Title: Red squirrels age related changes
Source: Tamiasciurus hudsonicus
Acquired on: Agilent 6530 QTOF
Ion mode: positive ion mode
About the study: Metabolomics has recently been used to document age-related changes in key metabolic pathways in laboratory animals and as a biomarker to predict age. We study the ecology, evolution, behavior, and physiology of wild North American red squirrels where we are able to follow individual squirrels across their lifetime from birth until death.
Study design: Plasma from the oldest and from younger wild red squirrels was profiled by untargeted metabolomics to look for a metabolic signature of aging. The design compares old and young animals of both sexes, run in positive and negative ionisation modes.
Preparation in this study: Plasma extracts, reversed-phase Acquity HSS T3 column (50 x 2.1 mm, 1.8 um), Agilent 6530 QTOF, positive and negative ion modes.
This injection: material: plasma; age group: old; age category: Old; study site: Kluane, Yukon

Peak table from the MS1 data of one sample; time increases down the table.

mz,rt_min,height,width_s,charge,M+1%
915.012,22.85,1.9e4,6,1,49
185.013,22.85,1.4e4,7,-,-
169.002,22.85,6.9e3,9,-,-
84.947,22.85,6.9e3,8,-,-
764.854,22.85,6.6e3,4,-,-
145.964,22.85,6.5e3,7,-,-
594.662,22.85,6.4e3,4,1,44
646.693,22.85,6.4e3,9,1,46
506.559,22.85,5.9e3,8,1,45
141.003,22.85,5.3e3,7,-,-
464.935,22.85,4.7e3,8,-,-
288.749,22.85,4.5e3,4,-,-
456.934,22.85,4.0e3,7,-,-
465.936,22.85,3.8e3,7,-,-
463.930,22.86,3.9e3,8,2,59
696.741,22.86,2.6e4,4,1,43
847.961,22.86,1.9e4,6,-,-
865.962,22.86,5.6e3,9,-,-
430.923,22.86,5.4e3,5,2,45
910.988,22.87,2.3e4,9,1,50
608.684,22.87,2.1e4,4,1,41
662.728,22.87,1.4e4,7,1,37
776.870,22.87,1.1e4,4,1,47
754.811,22.87,8.9e3,10,1,54
469.509,22.87,8.0e3,5,1,37
944.019,22.87,3.9e3,5,-,-
894.986,22.88,2.4e4,10,1,52
503.565,22.88,2.3e4,3,1,31
929.010,22.88,1.7e4,10,1,50
926.998,22.88,1.7e4,10,1,53
880.982,22.88,1.5e4,10,1,52
468.521,22.88,1.4e4,3,-,-
902.988,22.88,1.2e4,10,1,55
866.961,22.88,1.1e4,5,1,62
677.753,22.88,9.1e3,4,-,-
919.006,22.88,8.6e3,10,1,55
758.828,22.88,7.9e3,4,-,-
724.787,22.88,7.9e3,10,1,44
354.307,22.88,7.6e3,3,-,-
796.884,22.88,7.4e3,5,1,50
798.893,22.88,7.3e3,4,1,53
336.324,22.88,6.4e3,3,-,-
784.861,22.88,5.0e3,5,-,-
935.016,22.88,4.9e3,10,-,-
374.846,22.88,4.6e3,3,-,-
918.016,22.88,4.3e3,10,-,-
708.786,22.88,4.1e3,4,-,-
307.349,22.88,4.1e3,3,-,-
871.974,22.89,1.9e4,10,-,-
842.938,22.89,1.7e4,10,1,53
712.769,22.89,1.5e4,8,-,-
437.778,22.92,2.1e4,4,2,57
446.764,22.92,1.1e4,4,-,-
445.765,22.92,4.5e3,5,-,-
931.557,22.93,4.7e3,3,1,94
712.454,22.94,2.0e4,5,1,42
746.497,22.94,1.9e4,5,1,47
433.748,22.94,4.8e3,5,2,57
456.767,22.94,4.6e3,6,-,-
464.764,22.94,3.8e3,10,-,-
567.371,22.95,7.6e3,6,1,39
768.487,22.95,7.0e3,5,1,56
662.443,22.95,5.9e3,5,1,53
908.011,22.96,1.1e4,2,-,-
339.287,22.96,8.2e3,3,-,-
808.532,22.96,2.5e4,7,1,49
583.366,22.96,1.9e4,4,1,33
910.552,22.96,1.8e4,9,-,-
886.562,22.96,1.8e4,7,1,50
321.211,22.96,1.5e4,4,-,-
928.568,22.96,1.5e4,8,1,54
826.532,22.96,1.4e4,11,1,53
866.557,22.96,1.3e4,6,-,-
726.469,22.96,1.2e4,6,1,44
802.544,22.96,9.9e3,11,1,46
824.560,22.96,9.7e3,3,-,-
863.579,22.96,9.2e3,4,-,-
647.470,22.96,8.7e3,3,-,-
798.528,22.96,8.2e3,7,-,-
650.447,22.96,7.9e3,4,-,-
918.570,22.96,7.2e3,10,1,58
922.573,22.96,7.0e3,9,-,-
686.451,22.96,6.8e3,5,1,47
901.579,22.96,5.9e3,11,-,-
707.492,22.96,5.6e3,3,-,-
924.565,22.96,5.4e3,9,-,-
909.578,22.96,5.3e3,5,-,-
310.311,22.96,5.0e3,3,-,-
825.541,22.96,5.0e3,8,-,-
934.566,22.96,4.5e3,8,1,63
940.568,22.96,4.4e3,10,1,56
546.363,22.96,4.3e3,7,-,-
648.463,22.96,4.3e3,3,-,-
756.487,22.96,4.0e3,5,1,52
362.237,22.96,3.9e3,4,-,-
868.551,22.97,2.4e4,7,1,52
774.529,22.97,2.2e4,5,1,45
796.518,22.97,1.6e4,5,1,48
603.456,22.97,1.4e4,3,1,41
594.413,22.97,1.0e4,3,1,40
283.264,22.97,9.3e3,4,-,-
843.559,22.97,9.3e3,7,-,-
559.419,22.97,8.5e3,3,1,35
515.393,22.97,8.2e3,3,-,-
339.184,22.97,7.8e3,4,-,-
381.296,22.97,7.3e3,3,-,-
616.396,22.97,6.8e3,2,-,-
471.366,22.97,6.4e3,3,-,-
903.567,22.97,5.9e3,11,-,-
770.501,22.97,5.0e3,8,1,52
740.470,22.97,4.8e3,6,1,46
364.209,22.97,4.7e3,4,-,-
758.505,22.97,4.3e3,7,1,52
422.754,22.97,4.1e3,5,-,-
378.210,22.97,4.0e3,4,-,-
574.386,22.98,1.8e4,4,1,40
425.748,22.98,7.6e3,5,2,56
694.466,22.98,4.9e3,4,-,-
425.751,23.00,7.2e3,6,2,58
704.484,23.01,2.1e4,6,1,40
738.470,23.01,1.1e4,5,1,35
457.763,23.01,4.9e3,21,2,54
293.247,23.01,1.8e4,2,1,23
449.774,23.01,6.6e3,6,-,-
456.762,23.01,5.8e3,20,2,59
455.759,23.01,4.4e3,12,2,64
434.750,23.01,4.0e3,18,-,-
842.562,23.02,2.0e4,11,1,54
660.426,23.02,1.6e4,2,1,37
804.548,23.02,1.3e4,10,1,47
458.764,23.02,4.3e3,7,2,50
884.591,23.03,2.0e4,5,1,56
664.483,23.03,3.9e3,3,1,55
578.418,23.04,6.3e3,3,-,-
414.757,23.05,2.1e4,4,2,47
866.590,23.05,1.1e4,6,-,-
423.745,23.05,5.7e3,7,2,54
740.487,23.05,5.3e3,4,1,57
876.590,23.06,2.4e4,13,1,46
728.487,23.06,2.0e4,4,1,49
808.523,23.06,1.4e4,6,1,64
730.498,23.06,8.6e3,5,1,39
750.472,23.06,7.1e3,4,1,55
708.481,23.06,4.4e3,4,1,51
772.536,23.06,1.5e4,4,1,46
422.742,23.06,4.3e3,7,2,52
852.565,23.07,2.2e4,2,-,-
444.777,23.07,5.4e3,3,2,53
478.330,23.08,1.6e4,7,1,29
808.018,23.09,6.1e3,5,1,76
851.020,23.09,5.5e3,11,-,-
435.250,23.09,3.8e3,7,-,-
347.293,23.10,5.5e3,3,-,-
839.031,23.10,4.2e3,6,-,-
421.741,23.10,4.1e3,4,2,61
444.784,23.11,5.7e3,6,-,-
367.143,23.11,8.9e3,9,1,22
428.267,23.11,4.4e3,11,-,-
831.020,23.11,3.8e3,11,-,-
842.026,23.12,4.0e3,10,-,-
821.560,23.13,1.2e4,7,-,-
821.021,23.13,3.8e3,6,-,-
413.267,23.14,1.5e4,3,-,-
391.284,23.14,7.3e3,3,1,35
780.545,23.15,7.5e3,5,1,52
386.350,23.15,5.7e3,6,-,-
879.721,23.15,5.2e3,3,-,-
504.346,23.15,4.8e3,6,1,39
834.027,23.15,4.4e3,11,-,-
848.576,23.16,2.0e4,7,-,-
426.756,23.16,1.7e4,6,2,53
877.584,23.16,7.9e3,4,-,-
756.522,23.16,7.2e3,5,-,-
259.191,23.16,6.8e3,3,-,-
473.247,23.16,5.2e3,3,-,-
835.022,23.16,4.0e3,6,-,-
341.245,23.17,9.0e3,3,-,-
855.036,23.17,4.8e3,9,-,-
287.237,23.17,4.3e3,3,-,-
843.029,23.17,4.3e3,17,-,-
770.532,23.18,2.0e4,6,1,47
792.537,23.18,8.1e3,4,1,46
826.555,23.19,1.5e4,13,-,-
447.761,23.19,1.3e4,7,2,62
450.771,23.19,4.5e3,5,2,41
423.343,23.19,4.0e3,2,-,-
445.327,23.20,1.1e4,2,1,28
448.767,23.20,8.4e3,14,2,50
580.431,23.20,4.4e3,3,1,41
787.551,23.20,3.9e3,10,-,-
385.346,23.21,1.8e4,3,-,-
801.561,23.21,1.3e4,3,-,-
167.108,23.21,6.6e3,3,-,-
263.236,23.21,6.0e3,3,-,-
449.772,23.21,5.3e3,8,2,67
436.765,23.22,1.1e4,6,2,52
438.261,23.22,4.8e3,10,-,-
866.042,23.22,3.9e3,15,1,80
862.566,23.23,2.4e4,12,1,53
845.573,23.23,8.4e3,6,-,-
